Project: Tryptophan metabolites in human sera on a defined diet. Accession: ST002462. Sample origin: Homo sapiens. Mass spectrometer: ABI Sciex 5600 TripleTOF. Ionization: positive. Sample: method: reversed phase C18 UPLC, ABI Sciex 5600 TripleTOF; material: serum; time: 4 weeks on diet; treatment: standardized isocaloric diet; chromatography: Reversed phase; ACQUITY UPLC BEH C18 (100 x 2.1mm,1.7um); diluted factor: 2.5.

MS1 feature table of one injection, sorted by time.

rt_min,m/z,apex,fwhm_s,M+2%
11.00,386.338,9.5e2,11,-
11.00,301.236,9.5e2,11,-
11.00,367.341,7.7e2,11,-
11.00,329.234,4.9e2,14,-
11.00,413.316,3.0e2,16,-
11.00,227.153,1.9e2,32,-
11.00,353.358,1.6e2,23,-
11.00,249.139,1.6e2,16,-
11.00,129.080,1.1e2,34,-
11.00,127.051,1.1e2,14,-
11.00,197.104,1.0e2,23,-
11.00,102.100,1.0e2,32,-
11.00,307.189,9.7e1,21,-
11.00,144.080,9.3e1,46,-
11.00,91.512,7.7e1,30,-
11.08,383.253,1.1e3,11,-
11.08,153.143,3.4e2,18,-
11.08,56.053,3.1e2,44,-
11.08,330.303,2.2e2,48,-
11.08,172.151,2.2e2,25,-
11.08,141.002,1.5e2,28,-
11.08,266.204,1.4e2,21,-
11.08,295.187,1.3e2,21,-
11.08,351.220,1.3e2,28,-
11.08,351.347,1.1e2,28,-
11.08,116.982,8.3e1,25,-
11.12,299.269,5.4e2,14,-
11.12,249.177,4.3e2,14,-
11.12,213.133,2.6e2,23,-
11.12,155.122,2.6e2,18,-
11.12,293.208,2.5e2,23,-
11.12,136.126,2.2e2,21,-
11.12,392.337,2.0e2,60,-
11.12,183.157,1.6e2,18,-
11.12,169.105,1.6e2,23,-
11.12,178.142,1.3e2,16,-
11.12,103.965,1.2e2,23,-
11.12,171.014,1.2e2,25,-
11.12,144.116,7.9e1,30,-
11.12,115.950,7.8e1,23,-
11.16,296.292,8.0e2,9,-
11.16,99.977,2.4e2,32,-
11.16,236.966,2.1e2,32,-
11.16,222.172,1.5e2,44,-
11.16,122.975,1.2e2,32,-
11.16,270.312,1.2e2,23,-
11.16,292.262,1.2e2,28,-
11.16,241.135,1.1e2,18,-
11.16,172.995,1.0e2,32,-
11.16,140.001,1.0e2,23,-
11.16,104.017,9.8e1,30,-
11.16,225.284,8.4e1,21,-
11.16,161.112,7.7e1,23,-
11.19,186.077,7.6e2,18,-
11.19,124.098,4.3e2,28,-
11.19,223.193,4.3e2,12,-
11.19,136.074,4.1e2,21,-
11.19,173.096,3.9e2,21,-
11.19,109.110,3.4e2,12,-
11.19,239.117,3.3e2,18,-
11.19,220.136,3.2e2,32,-
11.19,117.969,3.2e2,30,-
11.19,114.101,2.8e2,32,-
11.19,221.140,2.7e2,16,-
11.19,367.315,2.7e2,16,-
11.19,367.254,2.7e2,9,-
11.19,367.217,2.4e2,32,-
11.19,366.270,2.4e2,39,-
11.19,387.248,2.3e2,25,-
11.19,321.206,2.2e2,30,-
11.19,268.134,2.0e2,62,-
11.19,90.514,1.8e2,32,-
11.19,209.104,1.8e2,9,-
11.19,327.118,1.7e2,69,-
11.19,128.079,1.6e2,25,-
11.19,99.956,1.5e2,21,-
11.19,126.066,1.4e2,12,-
11.19,138.992,1.2e2,37,-
11.19,130.098,1.1e2,25,-
11.19,271.147,1.1e2,23,-
11.23,89.947,6.3e2,32,-
11.23,126.973,6.2e2,34,-
11.23,311.183,5.5e2,14,-
11.23,186.976,4.9e2,28,-
11.23,237.175,4.1e2,18,-
11.23,61.043,2.7e2,32,-
11.23,69.049,2.3e2,60,-
11.23,208.967,2.2e2,32,-
11.23,84.003,2.2e2,32,-
11.23,71.934,1.9e2,53,-
11.23,348.256,1.8e2,23,-
11.23,142.980,1.6e2,57,-
11.23,70.996,1.4e2,32,-
11.23,326.270,1.2e2,21,-
11.23,223.158,1.2e2,28,-
11.23,56.968,1.2e2,32,-
11.23,151.128,1.1e2,23,-
11.23,140.106,1.0e2,32,-
11.23,85.001,1.0e2,30,-
11.23,263.158,1.0e2,44,-
11.23,337.204,1.0e2,34,-
11.23,379.256,9.8e1,16,-
11.23,182.981,9.4e1,30,-
11.23,225.984,9.1e1,32,-
11.23,123.109,8.5e1,25,-
11.23,74.065,7.0e1,23,-
11.27,117.945,9.3e2,21,-
11.27,97.963,7.7e2,11,-
11.27,213.171,6.0e2,11,-
11.27,113.973,5.2e2,30,-
11.27,195.933,5.1e2,30,-
11.27,129.065,4.8e2,16,-
11.27,141.972,4.5e2,18,-
11.27,100.965,4.3e2,21,-
11.27,108.090,3.6e2,21,-
11.27,150.142,3.5e2,18,-
11.27,143.973,3.2e2,32,-
11.27,130.062,2.9e2,32,-
11.27,140.082,2.6e2,32,-
11.27,188.074,2.6e2,25,-
11.27,277.169,2.1e2,16,-
11.27,203.074,1.8e2,44,-
11.27,243.150,1.5e2,23,-
11.27,171.099,1.2e2,28,-
11.27,110.018,1.0e2,30,-
11.31,207.160,1.0e3,14,-
11.31,389.299,7.1e2,11,-
11.31,353.235,4.7e2,18,-
11.31,128.963,4.1e2,32,-
11.31,448.359,3.3e2,21,-
11.31,251.156,3.1e2,11,-
11.31,179.161,2.5e2,14,-
11.31,209.140,2.4e2,21,-
11.31,235.158,2.4e2,18,-
11.31,293.170,2.4e2,28,-
11.31,384.344,2.1e2,30,-
11.31,261.139,1.2e2,32,-
11.31,167.124,9.7e1,48,-
11.31,295.223,9.7e1,16,-
11.31,179.126,8.8e1,44,-
11.31,155.018,8.5e1,30,-
11.31,115.101,6.9e1,28,-
11.35,397.231,5.7e2,7,-
11.39,343.253,5.9e2,16,-
11.39,407.339,4.1e2,14,-
11.39,267.153,1.4e2,23,-
11.39,245.107,1.2e2,28,-
11.39,191.126,9.3e1,32,-
11.39,204.159,7.5e1,18,-
11.46,249.141,1.4e2,25,-
11.50,309.204,3.5e2,28,-
11.50,269.206,3.0e2,28,-
11.50,433.331,2.5e2,32,-
11.50,284.218,2.3e2,11,-
11.50,367.259,2.0e2,12,-
11.50,275.195,1.1e2,9,-
11.50,321.169,1.0e2,14,-
11.54,387.283,4.8e2,14,-
11.54,427.287,4.2e2,14,-
11.54,464.345,3.1e2,16,-
11.54,419.280,2.2e2,9,-
11.54,428.374,1.7e2,25,-
11.54,436.310,1.5e2,12,-
11.54,269.168,1.4e2,44,-
11.54,393.344,1.3e2,34,-
11.54,287.219,1.3e2,18,-
11.54,215.995,6.6e1,18,-
11.58,296.293,1.1e3,14,-
11.58,472.200,2.1e2,16,-
11.58,317.188,1.5e2,21,-
11.58,411.344,9.5e1,18,-
11.62,375.308,5.0e2,14,-
11.62,432.365,4.9e2,7,-
11.62,223.158,1.5e2,30,-
11.62,333.201,1.5e2,21,-
11.65,392.331,5.7e2,9,-
11.65,297.202,4.5e2,14,-
11.65,411.373,2.9e2,14,-
11.65,393.339,2.9e2,14,-
11.65,281.206,2.8e2,41,-
11.65,446.184,2.1e2,11,-
11.65,403.280,1.8e2,18,-
11.65,249.213,1.3e2,18,-
11.65,395.382,1.2e2,25,-
11.69,211.192,1.1e3,11,-
11.69,193.179,9.2e2,11,-
11.69,268.219,9.1e2,9,-
11.69,175.167,6.3e2,11,-
11.69,431.311,5.9e2,9,-
11.69,441.301,5.8e2,21,-
11.69,401.304,4.2e2,11,-
11.69,212.195,3.6e2,14,-
11.69,153.143,3.4e2,9,-
11.69,194.182,2.8e2,9,-
11.69,371.148,1.7e2,140,-
11.69,355.155,1.5e2,25,-
11.69,381.235,1.5e2,23,-
11.69,351.346,1.4e2,23,-
11.69,258.126,1.4e2,14,-
11.69,283.222,1.3e2,16,-
11.69,424.204,1.2e2,23,-
11.73,251.154,1.1e3,11,-
11.73,237.175,6.5e2,11,-
11.73,244.219,5.8e2,9,-
11.73,181.105,9.0e1,23,-
11.77,257.204,1.0e3,9,-
11.77,335.224,6.0e2,11,-
11.77,313.239,3.1e2,7,-
11.77,301.111,1.7e2,25,-
11.81,369.236,1.1e3,16,-
11.81,421.357,1.1e3,9,-
11.81,381.359,5.2e2,12,-
11.81,329.236,4.3e2,18,-
11.81,475.349,3.0e2,16,-
11.81,295.187,2.1e2,25,-
11.81,389.312,1.8e2,18,-
11.81,453.266,1.7e2,25,-
11.81,409.272,1.3e2,34,-
11.81,355.149,1.2e2,18,-
11.85,447.316,9.4e2,12,-
11.85,411.291,8.9e2,9,-
11.85,368.325,6.1e2,9,-
11.85,167.089,1.5e2,32,-
11.88,285.100,7.1e2,9,-
11.88,139.126,5.1e2,16,-
11.88,223.089,5.1e2,14,-
11.88,253.209,4.7e2,14,-
11.88,195.092,2.9e2,14,-
11.88,274.120,2.5e2,18,-
11.88,128.965,2.4e2,57,-
11.88,224.094,2.4e2,21,-
11.88,292.262,2.3e2,21,-
11.88,413.269,1.7e2,23,-
11.88,261.159,1.4e2,25,-
11.88,85.001,8.9e1,23,-
11.92,343.253,7.5e2,23,-
11.92,344.257,3.6e2,21,-
11.92,265.174,2.4e2,14,-
11.92,219.162,2.2e2,16,-
11.92,400.306,2.1e2,16,-
11.92,353.236,1.7e2,9,-
11.92,147.130,1.4e2,25,-
11.92,366.185,1.3e2,30,-
11.92,197.101,1.2e2,25,-
11.92,205.181,1.2e2,18,-
11.92,278.210,8.8e1,21,-
11.96,365.239,8.2e2,14,-
11.96,121.112,6.1e2,9,-
11.96,332.260,6.0e2,53,-
11.96,423.251,4.7e2,7,-
11.96,348.258,2.9e2,48,-
11.96,61.043,2.9e2,48,-
11.96,422.320,1.6e2,18,-
11.96,70.996,1.5e2,44,-
11.96,275.192,9.1e1,18,-
11.96,107.095,8.9e1,16,-
12.00,337.295,1.0e3,25,-
12.00,277.174,9.6e2,11,-
12.00,341.137,5.8e2,14,-
12.00,458.759,5.3e2,9,-
12.00,193.144,5.2e2,21,-
12.00,300.180,5.1e2,23,-
12.00,297.297,4.9e2,9,-
12.00,499.369,4.4e2,18,-
12.00,215.150,4.3e2,21,-
12.00,123.091,3.8e2,11,-
12.00,109.110,3.2e2,23,-
12.00,383.341,3.1e2,28,-
12.00,125.107,3.0e2,16,-
12.00,222.175,2.5e2,16,-
12.00,241.280,2.1e2,113,-
12.00,143.120,1.6e2,23,-
12.00,123.064,1.3e2,14,-
12.04,338.235,9.3e2,11,-
12.04,383.289,5.2e2,11,-
12.04,126.974,4.5e2,48,-
12.04,56.053,4.4e2,18,-
12.04,478.363,4.1e2,14,-
12.04,317.182,3.9e2,14,-
12.04,450.327,3.8e2,21,-
12.04,441.257,2.6e2,28,-
12.04,319.228,2.4e2,21,-
12.04,265.137,2.0e2,23,-
12.04,442.245,1.8e2,23,-
12.04,379.296,1.7e2,28,-
12.04,378.294,1.6e2,28,-
12.04,331.248,1.4e2,25,-
12.04,245.113,1.2e2,23,-
12.04,56.968,1.2e2,37,-
12.04,129.081,1.0e2,41,-
12.04,84.051,9.2e1,30,-
12.04,103.965,8.3e1,16,-
12.08,475.762,9.9e2,16,-
12.08,475.259,9.3e2,23,-
12.08,342.823,9.0e2,11,-
12.08,297.201,7.3e2,14,-
12.08,98.969,7.2e2,18,-
12.08,486.220,4.8e2,9,-
12.08,370.303,4.6e2,23,-
12.08,278.281,4.5e2,14,-
12.08,194.140,3.8e2,28,-
12.08,100.966,3.5e2,16,-
12.08,118.097,3.0e2,23,-
12.08,379.251,2.8e2,14,-
12.08,336.169,2.7e2,57,-
12.08,95.093,2.2e2,16,-
12.08,111.091,2.2e2,7,-
12.08,247.160,1.8e2,14,-
12.08,195.158,1.7e2,18,-
12.08,159.979,1.7e2,18,-
12.08,90.514,1.6e2,23,-
12.08,123.128,1.5e2,14,-
12.08,123.110,1.4e2,23,-
12.08,118.134,1.4e2,39,-
12.08,94.073,1.1e2,41,-
12.08,241.174,9.7e1,34,-
12.11,257.205,1.1e3,14,-
12.11,367.343,9.4e2,12,-
12.11,325.202,8.0e2,12,-
12.11,167.125,7.3e2,9,-
12.11,315.171,6.9e2,18,-
12.11,499.315,4.3e2,23,-
12.11,459.317,3.3e2,18,-
12.11,91.062,2.9e2,21,-
12.11,367.256,2.4e2,32,-
12.11,366.270,1.5e2,21,-
12.11,249.140,1.5e2,18,-
12.19,309.169,5.2e2,25,-
12.23,289.176,1.1e3,14,-
12.23,281.205,8.5e2,14,-
12.23,303.240,7.3e2,12,-
12.23,177.073,6.7e2,7,-
12.23,323.223,6.3e2,23,-
12.23,281.256,4.9e2,16,-
12.23,283.223,4.6e2,18,-
12.23,251.192,4.5e2,23,-
12.23,191.127,3.0e2,9,-
12.23,249.175,2.5e2,28,-
12.23,324.222,1.9e2,16,-
12.23,263.194,1.8e2,60,-
12.23,327.120,1.4e2,16,-
12.27,239.264,1.8e2,62,-
12.27,236.966,1.5e2,25,-
12.31,257.101,8.5e2,16,-
12.31,359.285,6.2e2,16,-
12.31,418.306,4.2e2,16,-
12.31,425.363,2.7e2,16,-
12.31,301.180,2.5e2,21,-
12.31,151.126,1.8e2,25,-
12.31,241.136,1.7e2,18,-
12.31,275.195,1.5e2,11,-
12.34,221.178,8.6e2,9,-
12.34,435.375,8.0e2,11,-
12.34,158.977,7.8e2,23,-
12.34,124.976,7.0e2,25,-
12.34,335.167,6.5e2,55,-
12.34,395.376,5.5e2,25,-
12.34,491.381,5.5e2,16,-
12.34,273.200,4.3e2,18,-
12.34,115.974,4.1e2,18,-
12.34,381.330,3.9e2,25,-
12.34,239.190,3.8e2,18,-
12.34,239.116,3.7e2,51,-
12.34,375.285,3.3e2,25,-
12.34,308.258,2.6e2,41,-
12.34,380.293,2.6e2,21,-
12.34,238.173,2.5e2,9,-
12.34,323.186,2.4e2,32,-
12.34,363.222,2.1e2,16,-
12.34,293.208,2.1e2,92,-
12.34,237.136,1.6e2,53,-
12.34,129.065,1.5e2,48,-
12.34,138.992,1.3e2,14,-
12.38,447.350,8.3e2,23,-
12.38,414.322,3.6e2,16,-
12.38,69.998,3.2e2,48,-
12.38,395.218,3.0e2,14,-
12.38,55.011,3.0e2,28,-
12.38,97.962,2.4e2,21,-
12.38,84.003,2.4e2,37,-
12.38,140.082,2.4e2,16,-
12.38,179.126,2.1e2,51,-
12.38,373.234,2.0e2,37,-
12.38,153.142,2.0e2,23,-
12.38,181.104,1.1e2,16,-
12.38,277.213,1.1e2,34,-
12.38,84.051,1.0e2,21,-
12.38,53.847,9.6e1,51,-
12.42,373.320,1.1e3,9,-
12.42,253.171,1.0e3,14,-
12.42,171.120,8.7e2,14,-
12.42,98.969,7.4e2,21,-
12.42,124.098,6.8e2,21,-
12.42,335.279,6.5e2,25,-
12.42,213.171,6.1e2,14,-
12.42,349.233,5.4e2,39,-
12.42,235.196,5.1e2,21,-
12.42,269.279,4.4e2,28,-
12.42,242.312,4.3e2,16,-
12.42,205.109,4.3e2,106,-
